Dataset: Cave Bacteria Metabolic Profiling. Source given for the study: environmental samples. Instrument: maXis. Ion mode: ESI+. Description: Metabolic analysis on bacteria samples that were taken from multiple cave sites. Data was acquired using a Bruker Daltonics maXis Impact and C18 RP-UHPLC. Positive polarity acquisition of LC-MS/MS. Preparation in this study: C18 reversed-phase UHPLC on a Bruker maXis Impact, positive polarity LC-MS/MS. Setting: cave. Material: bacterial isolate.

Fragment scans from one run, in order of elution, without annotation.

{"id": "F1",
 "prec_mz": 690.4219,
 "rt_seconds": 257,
 "peakList": [[690.4214, 23], [575.3556, 23], [365.2198, 35], [360.1960, 21], [326.2112, 54], [252.1353, 100], [244.1288, 18], [229.1568, 54], [224.1412, 46], [211.1457, 68], [183.1492, 33], [147.0754, 17], [116.0720, 25], [110.0722, 46]]}

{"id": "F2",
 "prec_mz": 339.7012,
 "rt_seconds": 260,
 "peakList": [[325.2013, 20], [325.1349, 13], [280.1785, 9], [240.1202, 7], [223.0858, 11], [213.1227, 15], [212.1176, 100], [195.0889, 15], [186.1108, 9], [185.1065, 21], [185.0677, 6], [160.1210, 6], [116.0700, 12], [110.0707, 10]]}

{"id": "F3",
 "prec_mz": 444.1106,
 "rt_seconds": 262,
 "peakList": [[444.1099, 12], [376.0466, 13], [266.1616, 5], [250.1110, 44], [248.0639, 5], [213.0881, 5], [196.0457, 5], [194.0481, 41], [184.0502, 10], [183.0501, 18], [182.0499, 100], [172.0940, 7], [134.0484, 7], [100.0772, 5]]}

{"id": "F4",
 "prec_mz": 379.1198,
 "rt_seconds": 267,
 "peakList": [[379.1194, 100], [313.2089, 5], [293.1626, 12], [282.0878, 4], [263.1399, 5], [247.1556, 5], [233.1881, 6], [208.1081, 4], [207.0875, 4], [186.1279, 5], [178.1346, 4], [172.0949, 4], [134.0708, 10], [117.0370, 4]]}

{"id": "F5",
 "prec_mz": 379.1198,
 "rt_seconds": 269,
 "peakList": [[379.1201, 100], [333.2384, 14], [315.2219, 13], [293.1604, 16], [283.1068, 15], [251.1117, 14], [195.1098, 19], [175.1191, 16], [134.0725, 22], [120.0796, 15], [116.0690, 16], [110.0704, 18], [84.0803, 18], [84.0485, 15]]}

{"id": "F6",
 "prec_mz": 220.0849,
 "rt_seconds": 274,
 "peakList": [[176.0433, 13], [175.0583, 12], [159.0587, 15], [149.0694, 20], [146.0606, 100], [142.0676, 13], [132.0631, 16], [130.0642, 13], [128.0486, 65], [118.0662, 20], [117.0582, 21], [110.0720, 26], [107.0616, 12], [85.0867, 13]]}

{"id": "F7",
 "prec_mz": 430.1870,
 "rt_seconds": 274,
 "peakList": [[430.1892, 80], [395.1959, 28], [394.6930, 48], [394.1924, 100], [372.1831, 21], [360.1662, 31], [345.6671, 49], [324.1363, 22], [319.1535, 22], [310.1478, 43], [301.1434, 34], [300.1411, 27], [272.1357, 37], [110.0698, 24]]}

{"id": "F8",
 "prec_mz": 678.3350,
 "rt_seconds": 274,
 "peakList": [[563.2718, 11], [360.1932, 10], [354.1401, 14], [353.1355, 37], [326.2060, 25], [326.1469, 16], [325.1405, 100], [258.0631, 20], [229.1551, 22], [212.1446, 21], [211.1450, 70], [184.1538, 11], [183.1497, 56], [116.0718, 12]]}

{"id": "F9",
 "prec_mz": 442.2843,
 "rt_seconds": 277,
 "peakList": [[382.2884, 15], [381.2857, 35], [363.2761, 13], [257.2422, 11], [256.2376, 100], [254.2588, 16], [227.1815, 9], [204.1026, 8], [197.1274, 17], [191.1486, 9], [171.1493, 10], [170.0455, 10], [168.1440, 10], [120.0815, 8]]}

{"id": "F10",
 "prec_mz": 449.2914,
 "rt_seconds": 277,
 "peakList": [[447.2921, 31], [381.2858, 38], [363.2730, 14], [263.2125, 14], [257.2390, 33], [256.2386, 100], [254.2551, 16], [235.2116, 13], [227.1820, 16], [197.1296, 18], [177.1475, 20], [173.1071, 14], [168.1430, 23], [129.1034, 13]]}

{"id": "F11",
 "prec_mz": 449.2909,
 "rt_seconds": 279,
 "peakList": [[447.2938, 37], [381.2880, 30], [298.2387, 21], [293.0664, 22], [256.2369, 100], [254.2612, 20], [229.1552, 30], [211.1420, 20], [176.0942, 35], [159.0856, 22], [159.0649, 33], [155.0822, 23], [129.1044, 35], [120.0819, 25]]}

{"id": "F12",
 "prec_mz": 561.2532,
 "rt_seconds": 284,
 "peakList": [[561.2524, 100], [547.7681, 33], [547.2618, 29], [525.7593, 49], [525.2576, 60], [498.7292, 25], [475.7252, 37], [441.7110, 42], [441.2109, 31], [398.1613, 25], [394.6989, 31], [394.1909, 35], [384.6743, 26], [183.1520, 23]]}

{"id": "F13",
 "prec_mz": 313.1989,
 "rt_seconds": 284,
 "peakList": [[313.1978, 50], [273.1332, 100], [256.2415, 15], [213.0667, 23], [208.0544, 13], [206.0549, 16], [188.0454, 12], [185.0721, 78], [178.0634, 47], [168.0664, 16], [167.0606, 37], [160.0519, 25], [120.0828, 13], [116.0735, 16]]}

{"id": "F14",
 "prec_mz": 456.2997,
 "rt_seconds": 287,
 "peakList": [[382.2878, 21], [381.2846, 22], [300.1689, 19], [263.1431, 17], [256.2377, 100], [240.0835, 31], [197.1256, 40], [191.1455, 24], [172.1098, 26], [172.0935, 35], [140.0795, 21], [136.0775, 18], [110.0686, 25], [109.1033, 20]]}

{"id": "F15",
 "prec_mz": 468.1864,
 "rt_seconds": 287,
 "peakList": [[468.1858, 47], [326.1308, 25], [325.1301, 100], [258.0489, 19], [257.0673, 40], [256.2386, 21], [240.0403, 17], [229.0721, 23], [212.1288, 31], [161.0443, 14], [116.0717, 30], [114.0536, 15], [102.0908, 26], [95.0123, 45]]}

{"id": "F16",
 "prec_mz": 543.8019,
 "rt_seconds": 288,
 "peakList": [[399.2065, 27], [358.1848, 39], [342.1898, 22], [312.1547, 28], [289.0918, 21], [233.1397, 34], [230.1612, 22], [229.1556, 100], [224.1083, 25], [217.1347, 33], [213.0872, 29], [188.1431, 20], [172.1041, 38], [116.0696, 70]]}

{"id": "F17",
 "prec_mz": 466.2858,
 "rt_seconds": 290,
 "peakList": [[452.3594, 22], [381.2848, 69], [325.1283, 69], [313.2100, 17], [258.0537, 29], [257.2447, 33], [257.0713, 17], [256.2383, 100], [229.0739, 18], [212.1268, 16], [183.1493, 16], [120.0823, 32], [116.0693, 24], [95.0116, 27]]}

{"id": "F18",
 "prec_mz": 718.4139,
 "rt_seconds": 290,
 "peakList": [[518.1652, 7], [490.2675, 11], [393.2119, 20], [383.0839, 8], [365.2198, 59], [327.2089, 19], [326.2067, 100], [320.1963, 12], [252.1320, 13], [229.1543, 47], [183.1465, 10], [174.0603, 8], [126.0565, 10], [103.0643, 7]]}

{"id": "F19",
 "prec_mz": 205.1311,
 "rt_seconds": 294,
 "peakList": [[160.0733, 10], [131.0771, 11], [130.0897, 11], [130.0618, 18], [121.0776, 10], [116.0477, 10], [115.0541, 10], [110.0667, 17], [109.9938, 12], [105.0701, 100], [103.0536, 16], [101.0580, 17], [77.0390, 15], [44.9848, 10]]}

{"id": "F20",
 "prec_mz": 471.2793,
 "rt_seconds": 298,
 "peakList": [[381.2824, 32], [363.2694, 20], [326.2130, 20], [312.1926, 84], [281.0930, 22], [269.1860, 100], [256.2383, 69], [233.1613, 24], [226.1179, 20], [223.1794, 32], [213.1232, 21], [172.0969, 20], [120.0798, 20], [110.0969, 21]]}

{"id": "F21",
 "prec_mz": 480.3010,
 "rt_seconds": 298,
 "peakList": [[383.1848, 26], [381.2809, 27], [287.1181, 25], [268.1094, 25], [258.1244, 26], [256.2383, 100], [254.2517, 31], [233.1923, 30], [223.1521, 29], [200.0986, 36], [168.1580, 25], [129.1002, 27], [102.0564, 38], [84.0429, 24]]}

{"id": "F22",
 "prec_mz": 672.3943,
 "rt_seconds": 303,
 "peakList": [[473.2849, 5], [439.1630, 5], [361.1946, 28], [360.1914, 100], [313.2070, 5], [264.1422, 7], [263.1384, 42], [244.1263, 6], [214.1449, 8], [195.1127, 5], [186.1543, 5], [175.9508, 5], [126.0523, 5], [120.0798, 8]]}

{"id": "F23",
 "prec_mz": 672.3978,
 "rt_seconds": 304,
 "peakList": [[473.2802, 14], [460.2650, 10], [376.1042, 10], [362.1963, 10], [361.1931, 51], [360.1914, 100], [315.7473, 10], [313.2083, 15], [264.1445, 25], [263.1373, 65], [211.1403, 10], [186.1529, 11], [180.0507, 10], [167.1161, 11]]}

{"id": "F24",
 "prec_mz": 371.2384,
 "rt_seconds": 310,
 "peakList": [[371.2394, 100], [330.1923, 6], [329.1890, 10], [310.1107, 10], [273.1328, 14], [266.1239, 9], [251.1074, 10], [233.1890, 7], [229.0272, 8], [206.0518, 10], [160.0506, 10], [137.0051, 8], [130.0636, 7], [93.0713, 8]]}

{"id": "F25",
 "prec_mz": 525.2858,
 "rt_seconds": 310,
 "peakList": [[525.2845, 100], [336.0778, 16], [324.0525, 15], [315.1296, 14], [264.1135, 15], [217.1161, 16], [195.1168, 15], [172.0935, 19], [163.1612, 17], [159.0889, 20], [157.0803, 15], [133.0860, 21], [105.0410, 16], [84.0465, 16]]}

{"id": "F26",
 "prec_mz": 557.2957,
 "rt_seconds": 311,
 "peakList": [[537.7393, 22], [360.1920, 100], [300.9762, 20], [295.1649, 46], [281.1473, 46], [280.1485, 39], [264.1522, 31], [264.1120, 38], [263.1396, 61], [233.1879, 23], [231.0932, 20], [170.1194, 32], [127.0888, 20], [95.0861, 20]]}

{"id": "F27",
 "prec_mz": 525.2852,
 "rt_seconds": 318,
 "peakList": [[525.2874, 100], [372.2821, 10], [329.2400, 11], [297.0610, 9], [292.8075, 9], [266.1266, 18], [233.0948, 9], [203.0254, 9], [183.1499, 11], [136.0782, 12], [120.0830, 11], [89.0632, 10], [86.0999, 11], [80.0548, 9]]}

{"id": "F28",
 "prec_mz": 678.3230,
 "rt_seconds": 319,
 "peakList": [[450.1727, 19], [354.1260, 11], [353.1246, 69], [326.2064, 26], [326.1311, 23], [325.1281, 93], [259.0492, 16], [258.0504, 35], [240.0379, 14], [229.1558, 14], [211.1431, 87], [183.1504, 100], [116.0691, 18], [95.0144, 12]]}

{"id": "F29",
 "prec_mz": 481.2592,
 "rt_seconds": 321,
 "peakList": [[481.2604, 100], [361.0880, 8], [339.2245, 7], [314.0754, 7], [310.1442, 7], [306.0149, 8], [266.1264, 15], [244.1671, 8], [238.0957, 10], [217.1325, 11], [188.0705, 26], [172.0954, 9], [146.0627, 9], [101.0600, 7]]}

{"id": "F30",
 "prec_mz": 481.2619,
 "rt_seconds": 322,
 "peakList": [[481.2603, 100], [408.1772, 9], [372.7197, 8], [286.0960, 8], [205.0988, 13], [189.0730, 17], [188.0696, 67], [186.0480, 11], [172.0968, 8], [162.0994, 16], [161.0961, 50], [146.0633, 13], [130.0837, 8], [110.0292, 8]]}

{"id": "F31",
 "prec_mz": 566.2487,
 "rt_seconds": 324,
 "peakList": [[410.2944, 6], [392.1669, 7], [372.2327, 10], [368.8769, 7], [353.0986, 7], [309.0099, 12], [289.0672, 14], [272.2306, 27], [271.2265, 100], [253.0426, 9], [234.9748, 9], [155.0092, 14], [129.1019, 7], [109.0987, 11]]}

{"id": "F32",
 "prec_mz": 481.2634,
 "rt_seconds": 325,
 "peakList": [[481.2605, 100], [452.1886, 10], [410.1911, 10], [402.1175, 11], [361.1938, 10], [315.1488, 11], [303.1045, 10], [300.7144, 10], [295.0980, 10], [194.9420, 10], [188.0691, 17], [183.1232, 11], [182.0086, 11], [110.0706, 19]]}

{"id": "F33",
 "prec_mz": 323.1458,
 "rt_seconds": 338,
 "peakList": [[323.1458, 100], [306.0706, 9], [263.0723, 10], [260.0189, 11], [251.2342, 8], [251.1236, 44], [243.0616, 15], [205.0741, 9], [197.9006, 10], [175.1107, 9], [136.0413, 14], [120.0822, 8], [119.0888, 10], [100.0414, 10]]}

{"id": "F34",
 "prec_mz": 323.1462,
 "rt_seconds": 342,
 "peakList": [[323.1468, 100], [308.0277, 17], [306.0078, 13], [294.6848, 13], [252.1234, 16], [251.1264, 70], [249.0961, 13], [220.9835, 14], [215.7608, 15], [193.1227, 16], [145.0967, 13], [137.1005, 14], [118.0714, 14], [97.0695, 13]]}

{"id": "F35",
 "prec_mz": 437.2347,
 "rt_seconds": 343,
 "peakList": [[437.2356, 100], [411.1319, 9], [337.1025, 11], [335.0000, 10], [326.2112, 15], [305.9730, 9], [288.0717, 9], [257.1700, 9], [199.0655, 9], [172.0942, 11], [158.0796, 9], [156.9599, 9], [146.0612, 9], [103.1024, 9]]}

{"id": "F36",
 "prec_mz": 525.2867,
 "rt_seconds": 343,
 "peakList": [[525.2876, 100], [456.7352, 10], [438.1512, 9], [342.1616, 9], [308.1376, 14], [297.9697, 10], [280.1445, 17], [267.1061, 10], [252.0287, 10], [170.0966, 11], [136.9288, 13], [136.0597, 9], [125.0888, 10], [66.9814, 9]]}

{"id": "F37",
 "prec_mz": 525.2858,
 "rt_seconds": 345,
 "peakList": [[525.2852, 100], [481.1812, 12], [377.1651, 11], [324.1642, 10], [271.0827, 11], [241.2713, 10], [240.1319, 8], [240.0832, 9], [229.0759, 9], [228.9811, 9], [213.0683, 9], [172.9563, 9], [140.0747, 11], [129.1700, 9]]}

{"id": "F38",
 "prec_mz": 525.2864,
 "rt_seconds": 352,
 "peakList": [[525.2839, 100], [422.2048, 9], [421.3189, 8], [411.2408, 15], [356.0515, 9], [355.1721, 8], [348.2295, 9], [330.0991, 9], [289.0171, 9], [201.0069, 9], [149.0724, 8], [128.9872, 9], [116.0712, 9], [113.0965, 9]]}

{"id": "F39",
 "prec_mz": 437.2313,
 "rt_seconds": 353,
 "peakList": [[437.2346, 100], [276.1464, 14], [265.0693, 18], [258.1464, 14], [245.1277, 11], [226.1161, 13], [213.0929, 18], [212.0950, 16], [205.1353, 12], [175.9903, 11], [144.0645, 11], [130.0912, 16], [129.1001, 13], [110.0728, 12]]}

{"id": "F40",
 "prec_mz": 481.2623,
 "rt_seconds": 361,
 "peakList": [[481.2622, 100], [418.2202, 6], [291.1951, 6], [285.2410, 8], [278.0826, 6], [271.1077, 6], [254.0988, 23], [253.1316, 6], [195.2142, 6], [195.0021, 9], [186.1105, 10], [172.0957, 14], [160.0835, 6], [129.1070, 8]]}

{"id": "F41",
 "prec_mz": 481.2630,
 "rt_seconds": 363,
 "peakList": [[481.2647, 100], [403.1472, 10], [371.2252, 11], [364.2306, 12], [284.1519, 11], [268.1492, 11], [254.1011, 15], [245.1127, 11], [235.1667, 10], [197.1322, 10], [195.0002, 10], [172.0982, 16], [171.1121, 11], [100.8983, 10]]}

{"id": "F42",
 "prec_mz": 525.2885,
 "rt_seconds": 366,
 "peakList": [[525.2872, 100], [522.8911, 7], [294.1274, 9], [266.1287, 14], [266.0279, 7], [229.0735, 10], [217.1183, 9], [213.0051, 11], [187.0801, 7], [172.0973, 10], [171.0888, 8], [135.9998, 7], [123.0852, 7], [93.0350, 7]]}

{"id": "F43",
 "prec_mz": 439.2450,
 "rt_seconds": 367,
 "peakList": [[437.2327, 100], [437.1879, 28], [335.0952, 12], [299.2596, 40], [285.9541, 13], [285.2416, 27], [223.1047, 14], [209.2185, 13], [195.1116, 15], [155.0109, 24], [130.0837, 14], [126.9882, 14], [126.0268, 12], [86.0945, 12]]}

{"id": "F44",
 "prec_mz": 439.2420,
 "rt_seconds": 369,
 "peakList": [[439.2376, 17], [437.2349, 100], [437.1958, 20], [357.2028, 11], [300.2572, 12], [299.2564, 49], [293.0493, 12], [285.2404, 11], [268.2588, 10], [229.1553, 14], [201.0112, 10], [199.0208, 11], [172.0963, 10], [81.0683, 15]]}

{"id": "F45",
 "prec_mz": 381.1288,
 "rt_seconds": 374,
 "peakList": [[381.1306, 100], [341.2102, 10], [337.0627, 14], [319.0418, 17], [299.2477, 11], [254.0779, 10], [235.1115, 11], [233.1011, 10], [169.0535, 13], [135.1150, 15], [133.0683, 11], [127.1068, 15], [95.0473, 11], [86.0594, 11]]}

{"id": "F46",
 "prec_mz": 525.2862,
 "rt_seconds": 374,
 "peakList": [[525.2878, 100], [358.1629, 10], [337.9793, 8], [337.1033, 26], [270.0988, 10], [260.1081, 8], [233.1891, 10], [226.0595, 9], [225.0578, 9], [222.9501, 8], [148.0525, 8], [136.0672, 8], [127.9104, 9], [102.0536, 14]]}

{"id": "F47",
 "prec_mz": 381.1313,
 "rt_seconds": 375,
 "peakList": [[381.1309, 100], [379.2191, 14], [376.4603, 10], [341.2147, 12], [331.2130, 13], [329.2159, 10], [319.0504, 12], [271.2310, 14], [227.0354, 10], [215.1895, 11], [181.1225, 10], [139.0278, 10], [130.0866, 17], [102.0699, 12]]}

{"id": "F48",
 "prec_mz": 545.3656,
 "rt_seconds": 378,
 "peakList": [[545.3653, 100], [529.3481, 4], [504.3277, 4], [503.3246, 5], [441.6746, 3], [335.2477, 4], [335.1523, 6], [335.0730, 4], [282.0644, 4], [279.0080, 4], [249.1570, 4], [186.1131, 4], [159.0840, 3], [136.0607, 3]]}

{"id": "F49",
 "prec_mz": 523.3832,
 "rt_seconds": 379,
 "peakList": [[392.0792, 56], [381.1328, 54], [358.0952, 57], [353.1620, 55], [349.0909, 67], [348.1481, 100], [335.1556, 81], [323.1625, 86], [315.1792, 80], [308.2271, 52], [282.1412, 50], [253.0573, 91], [172.0990, 62], [115.0910, 54]]}

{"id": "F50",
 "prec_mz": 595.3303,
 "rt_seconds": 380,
 "peakList": [[595.3334, 16], [540.2692, 6], [539.2728, 10], [354.1661, 11], [353.1637, 52], [336.1562, 17], [335.2050, 5], [335.1522, 100], [323.1609, 7], [321.1824, 5], [318.1447, 11], [317.1420, 39], [315.1888, 6], [261.0791, 6]]}

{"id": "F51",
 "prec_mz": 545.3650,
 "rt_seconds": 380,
 "peakList": [[545.3654, 100], [490.2352, 9], [411.2777, 9], [380.2218, 8], [353.1536, 17], [335.1548, 30], [330.0816, 8], [323.1605, 12], [279.0879, 9], [267.0629, 10], [263.2048, 9], [240.0846, 12], [210.9732, 10], [144.0696, 8]]}

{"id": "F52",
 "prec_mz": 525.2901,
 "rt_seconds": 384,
 "peakList": [[525.2880, 100], [413.1546, 7], [399.9009, 6], [399.6783, 6], [337.0996, 6], [299.1588, 7], [296.1579, 7], [283.1475, 7], [248.1407, 7], [216.9873, 7], [203.0995, 7], [173.1333, 7], [141.0690, 9], [136.0605, 11]]}

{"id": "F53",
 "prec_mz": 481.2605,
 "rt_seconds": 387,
 "peakList": [[481.2630, 100], [479.2399, 8], [318.0413, 9], [309.1637, 8], [271.1917, 7], [254.1068, 11], [240.0880, 7], [239.0757, 7], [219.0499, 7], [186.1162, 10], [172.1009, 10], [164.0389, 8], [149.1359, 7], [123.0566, 7]]}

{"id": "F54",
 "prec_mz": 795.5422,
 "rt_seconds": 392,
 "peakList": [[795.5430, 100], [752.3515, 9], [658.3327, 9], [606.6028, 10], [525.1441, 10], [508.5101, 9], [504.2338, 10], [415.2062, 10], [405.1978, 9], [370.0012, 9], [311.1243, 10], [295.0852, 9], [233.1018, 11], [230.1220, 10]]}

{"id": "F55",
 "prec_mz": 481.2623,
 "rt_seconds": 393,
 "peakList": [[481.2646, 100], [399.1465, 8], [345.1808, 9], [340.2314, 7], [316.1973, 8], [291.1917, 8], [254.0961, 11], [194.0795, 8], [173.0972, 8], [172.1001, 17], [158.0815, 8], [151.8623, 8], [136.0765, 8], [101.0643, 8]]}

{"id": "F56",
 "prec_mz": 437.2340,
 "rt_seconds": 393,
 "peakList": [[437.2357, 100], [435.2960, 9], [425.1153, 9], [396.7316, 8], [336.0630, 9], [321.1723, 8], [308.1407, 9], [229.1539, 11], [217.9863, 8], [204.1408, 9], [189.0102, 8], [163.1288, 10], [130.0920, 9], [124.0798, 8]]}

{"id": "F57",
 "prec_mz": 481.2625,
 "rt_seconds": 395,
 "peakList": [[481.2622, 100], [410.1987, 12], [291.0099, 8], [273.1069, 7], [273.0543, 8], [254.1863, 7], [242.0850, 7], [204.9994, 7], [186.1173, 9], [185.8940, 7], [177.0050, 7], [172.0984, 7], [164.1102, 7], [116.0737, 8]]}

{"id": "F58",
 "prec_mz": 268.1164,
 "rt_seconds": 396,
 "peakList": [[251.2064, 12], [172.0982, 10], [163.0398, 13], [157.0474, 10], [151.0647, 11], [141.0319, 13], [123.1161, 10], [122.0641, 12], [119.0847, 11], [111.1121, 11], [110.0736, 12], [100.9895, 11], [98.9839, 100], [88.0515, 12]]}

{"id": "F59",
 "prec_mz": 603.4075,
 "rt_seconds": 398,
 "peakList": [[603.4055, 100], [596.3257, 5], [507.3269, 5], [453.0945, 4], [435.1700, 6], [416.4503, 5], [401.2299, 6], [340.2202, 5], [302.0885, 4], [271.0083, 5], [262.9149, 4], [187.1454, 5], [167.0516, 5], [153.0649, 5]]}

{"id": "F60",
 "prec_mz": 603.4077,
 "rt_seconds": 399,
 "peakList": [[603.4072, 100], [561.3475, 5], [393.7995, 4], [376.2408, 4], [374.2001, 4], [355.1234, 4], [337.2191, 5], [330.1799, 4], [303.1816, 4], [265.2421, 5], [247.1433, 4], [234.0893, 4], [140.0682, 5], [107.0845, 4]]}

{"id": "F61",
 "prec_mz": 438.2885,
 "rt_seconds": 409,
 "peakList": [[438.2822, 68], [318.1439, 70], [303.2502, 81], [258.0019, 81], [246.0609, 65], [226.1315, 65], [215.0231, 71], [172.0966, 100], [171.0211, 65], [156.9602, 67], [151.1110, 71], [122.9815, 79], [111.0408, 71], [106.9527, 66]]}

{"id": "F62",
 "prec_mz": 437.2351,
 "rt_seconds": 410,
 "peakList": [[437.2374, 100], [393.3575, 11], [323.1667, 9], [309.1638, 9], [298.0942, 10], [249.8882, 9], [229.2061, 9], [216.1412, 10], [211.1505, 11], [205.0791, 10], [183.1506, 11], [179.0551, 9], [97.9885, 10], [94.0637, 9]]}

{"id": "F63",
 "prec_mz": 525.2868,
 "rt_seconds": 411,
 "peakList": [[525.2866, 100], [499.3090, 9], [461.1527, 10], [352.1961, 9], [311.2259, 9], [277.2252, 9], [260.0767, 9], [237.0913, 9], [211.9795, 9], [157.1123, 9], [140.0706, 10], [136.0625, 9], [131.0411, 9], [110.0649, 10]]}

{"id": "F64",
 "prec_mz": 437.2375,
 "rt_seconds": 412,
 "peakList": [[437.2355, 100], [380.3224, 8], [317.3507, 7], [309.1989, 10], [304.1167, 8], [276.9640, 10], [253.1733, 8], [229.1628, 10], [190.9555, 8], [175.1481, 8], [173.1361, 8], [172.0957, 10], [130.0851, 7], [107.0865, 8]]}

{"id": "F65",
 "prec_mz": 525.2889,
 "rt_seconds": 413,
 "peakList": [[525.2905, 100], [523.1552, 7], [437.2336, 8], [423.2729, 7], [376.1480, 9], [340.1508, 7], [317.2160, 7], [311.2213, 9], [278.1959, 8], [262.1389, 7], [215.1400, 7], [172.0960, 19], [159.0894, 7], [137.0661, 7]]}

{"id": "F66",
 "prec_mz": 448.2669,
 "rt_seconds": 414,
 "peakList": [[448.2683, 100], [445.2757, 11], [390.2452, 14], [388.2427, 45], [383.8669, 11], [336.1428, 46], [319.1804, 11], [290.1793, 13], [276.1232, 15], [250.0265, 11], [208.1335, 15], [172.1012, 19], [159.0142, 12], [121.0604, 10]]}

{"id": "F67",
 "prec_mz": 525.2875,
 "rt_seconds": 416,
 "peakList": [[525.2918, 100], [353.2062, 8], [342.1253, 8], [325.2033, 9], [311.2085, 10], [305.2062, 11], [300.1192, 7], [269.1537, 8], [245.1162, 7], [188.0986, 8], [172.1013, 17], [159.0944, 7], [136.0603, 11], [127.1206, 7]]}

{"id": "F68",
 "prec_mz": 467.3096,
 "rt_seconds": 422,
 "peakList": [[467.3106, 100], [465.1947, 23], [349.1292, 15], [341.2003, 13], [303.3063, 13], [254.0883, 13], [245.1257, 13], [240.0750, 19], [212.0873, 18], [185.1280, 14], [139.0772, 15], [135.0628, 15], [130.0850, 12], [123.0810, 14]]}

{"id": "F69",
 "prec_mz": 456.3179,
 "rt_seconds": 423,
 "peakList": [[447.2935, 90], [403.2054, 67], [389.2496, 100], [372.2519, 55], [345.1885, 79], [331.2153, 60], [313.1949, 63], [299.0735, 55], [212.0908, 68], [212.0463, 53], [197.1192, 52], [175.1385, 54], [147.0823, 56], [87.0442, 58]]}

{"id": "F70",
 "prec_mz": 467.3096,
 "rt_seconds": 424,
 "peakList": [[467.3066, 100], [465.1916, 17], [371.2567, 10], [349.2110, 10], [249.1072, 13], [239.0883, 14], [222.8945, 9], [219.0973, 9], [203.1170, 9], [181.0211, 9], [174.0923, 9], [113.1203, 10], [111.1165, 8], [110.0734, 9]]}

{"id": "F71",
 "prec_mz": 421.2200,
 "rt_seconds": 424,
 "peakList": [[421.2192, 100], [399.2501, 13], [363.8824, 13], [363.1585, 16], [302.1891, 12], [290.8020, 13], [231.0851, 18], [186.1002, 11], [181.1066, 17], [158.0857, 12], [151.1504, 12], [147.0027, 13], [129.1074, 14], [87.0454, 12]]}

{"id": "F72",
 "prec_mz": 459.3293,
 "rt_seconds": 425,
 "peakList": [[459.3301, 100], [452.7018, 9], [380.0096, 12], [343.2081, 9], [291.2123, 11], [284.9001, 9], [235.9910, 9], [176.0886, 9], [175.1409, 14], [172.0968, 14], [166.0516, 10], [144.0842, 9], [89.0617, 10], [87.0435, 12]]}

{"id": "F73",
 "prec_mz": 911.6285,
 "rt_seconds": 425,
 "peakList": [[911.6275, 100], [785.3159, 7], [750.7063, 7], [610.6981, 9], [600.7473, 6], [556.2956, 6], [467.7332, 6], [466.1654, 5], [450.1593, 6], [331.1885, 7], [321.1868, 7], [203.0433, 5], [198.0692, 7], [148.0820, 6]]}

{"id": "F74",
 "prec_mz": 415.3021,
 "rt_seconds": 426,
 "peakList": [[415.3035, 100], [313.2000, 11], [269.0423, 8], [250.0927, 9], [249.0846, 9], [245.0727, 8], [198.1363, 8], [156.0776, 8], [135.1159, 8], [119.0675, 8], [109.1057, 14], [91.0575, 8], [86.0634, 7], [47.0479, 8]]}

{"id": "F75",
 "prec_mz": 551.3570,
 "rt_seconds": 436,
 "peakList": [[551.3554, 100], [437.1983, 6], [301.1429, 8], [287.1556, 6], [267.0113, 7], [229.1599, 8], [214.1149, 9], [186.1119, 7], [185.0872, 7], [172.0966, 24], [157.0226, 6], [156.0789, 6], [148.9879, 7], [141.0721, 6]]}

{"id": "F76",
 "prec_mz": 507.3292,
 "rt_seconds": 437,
 "peakList": [[507.3296, 100], [505.3370, 4], [485.0128, 4], [422.2292, 6], [421.2253, 5], [382.1980, 4], [320.0654, 4], [270.1944, 4], [243.1192, 4], [229.0787, 4], [223.0190, 4], [200.1053, 9], [155.0726, 7], [142.0620, 4]]}

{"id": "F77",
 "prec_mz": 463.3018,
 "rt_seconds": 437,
 "peakList": [[463.3030, 100], [377.1927, 6], [337.1659, 4], [285.1718, 5], [240.0877, 5], [207.1453, 4], [200.0969, 4], [199.0939, 11], [198.9737, 4], [183.0969, 4], [172.1004, 4], [156.0790, 5], [112.9554, 4], [88.0460, 4]]}

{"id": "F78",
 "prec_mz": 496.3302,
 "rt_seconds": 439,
 "peakList": [[496.3305, 100], [455.2131, 7], [447.2979, 5], [437.3252, 5], [331.2607, 7], [322.1677, 5], [301.1351, 5], [268.1202, 8], [232.1498, 5], [191.0599, 5], [172.0950, 12], [158.9483, 6], [126.9727, 5], [117.0915, 6]]}

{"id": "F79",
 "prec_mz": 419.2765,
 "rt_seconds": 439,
 "peakList": [[419.2756, 100], [371.1913, 13], [363.1621, 10], [305.0395, 10], [304.1618, 9], [253.0784, 10], [193.1207, 10], [172.0973, 9], [167.0878, 10], [121.0933, 9], [102.8990, 12], [97.0679, 12], [87.0472, 9], [83.0112, 12]]}

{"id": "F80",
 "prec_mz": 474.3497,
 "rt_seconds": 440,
 "peakList": [[474.3503, 100], [426.2227, 23], [416.2739, 35], [407.2090, 23], [279.1782, 21], [277.0930, 23], [262.9667, 23], [234.1470, 22], [191.1561, 22], [147.0798, 25], [108.0865, 24], [99.0809, 27], [87.0469, 22], [79.0658, 22]]}

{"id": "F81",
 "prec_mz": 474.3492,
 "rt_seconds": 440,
 "peakList": [[474.3486, 100], [471.3900, 10], [469.7256, 10], [304.1512, 19], [269.2738, 10], [249.1080, 10], [240.1190, 10], [117.1105, 13], [116.0716, 10], [115.0800, 10], [113.0737, 10], [97.0679, 11], [87.0448, 15], [87.0157, 10]]}

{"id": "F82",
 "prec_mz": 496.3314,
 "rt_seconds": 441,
 "peakList": [[496.3293, 100], [487.3182, 6], [415.1537, 5], [365.0435, 4], [345.2364, 6], [322.1654, 4], [302.1544, 4], [233.8977, 4], [219.0670, 4], [178.1096, 4], [172.0957, 6], [170.0635, 5], [163.0045, 5], [155.0694, 5]]}

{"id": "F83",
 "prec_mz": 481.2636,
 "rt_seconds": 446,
 "peakList": [[481.2645, 100], [479.2619, 7], [425.1895, 4], [421.2567, 8], [264.1803, 5], [254.0987, 10], [220.8692, 4], [186.9119, 5], [183.1131, 5], [172.1006, 5], [162.9436, 6], [156.0777, 5], [141.0368, 5], [130.0856, 5]]}

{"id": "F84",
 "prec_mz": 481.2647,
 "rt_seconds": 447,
 "peakList": [[481.2653, 100], [438.4697, 7], [421.2599, 9], [300.1919, 8], [299.1974, 10], [240.0853, 9], [178.0540, 7], [173.1259, 9], [172.1008, 12], [143.0007, 7], [128.9946, 7], [117.0267, 8], [90.9761, 8], [87.0454, 8]]}

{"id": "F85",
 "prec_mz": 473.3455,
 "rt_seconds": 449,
 "peakList": [[473.3472, 100], [425.2348, 10], [363.1897, 8], [355.2136, 8], [345.2441, 8], [337.2502, 9], [274.0805, 9], [215.1841, 8], [175.0378, 8], [174.1028, 8], [173.0738, 8], [172.0969, 12], [147.0836, 10], [140.0778, 8]]}

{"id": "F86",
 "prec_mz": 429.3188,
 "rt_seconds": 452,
 "peakList": [[429.3217, 100], [312.2951, 18], [311.2972, 18], [265.2574, 10], [236.0491, 11], [195.1593, 10], [189.0049, 10], [184.9820, 10], [170.1026, 11], [157.0029, 10], [134.9820, 9], [125.0961, 9], [108.0846, 10], [89.0618, 11]]}

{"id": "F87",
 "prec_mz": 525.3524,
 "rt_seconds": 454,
 "peakList": [[525.3531, 100], [522.3561, 4], [447.2953, 3], [424.2147, 3], [345.2057, 3], [335.1228, 3], [301.1433, 7], [254.1002, 5], [246.1477, 3], [173.1015, 4], [172.0960, 6], [164.9315, 3], [117.0396, 3], [89.0637, 3]]}

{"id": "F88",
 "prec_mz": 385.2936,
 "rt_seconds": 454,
 "peakList": [[385.2920, 100], [255.1733, 8], [235.1521, 8], [229.1012, 9], [216.1065, 8], [191.1866, 11], [167.0263, 8], [159.1247, 8], [159.1047, 10], [155.0019, 9], [133.0972, 8], [109.1029, 10], [102.1102, 10], [93.0717, 10]]}

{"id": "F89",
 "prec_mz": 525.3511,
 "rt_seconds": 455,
 "peakList": [[525.3488, 100], [506.3339, 3], [505.3334, 3], [502.5393, 2], [447.2940, 5], [389.2475, 2], [371.2382, 3], [331.2120, 3], [313.2071, 2], [297.2469, 2], [251.0808, 2], [233.1930, 3], [172.1001, 4], [117.0898, 2]]}

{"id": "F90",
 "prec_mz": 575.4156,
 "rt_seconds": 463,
 "peakList": [[575.4147, 100], [573.3854, 6], [517.3608, 5], [497.2066, 5], [470.3466, 7], [445.7799, 5], [405.0583, 5], [403.7216, 5], [343.2355, 5], [246.1071, 6], [186.1220, 5], [175.1693, 5], [165.0566, 5], [162.9995, 5]]}

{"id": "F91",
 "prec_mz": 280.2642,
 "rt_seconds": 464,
 "peakList": [[260.9755, 9], [249.9483, 9], [150.9771, 11], [150.0241, 15], [149.0804, 8], [149.0243, 100], [135.1157, 8], [121.0286, 12], [109.1058, 9], [102.8790, 7], [97.1007, 10], [95.0832, 10], [91.0519, 8], [67.9532, 9]]}
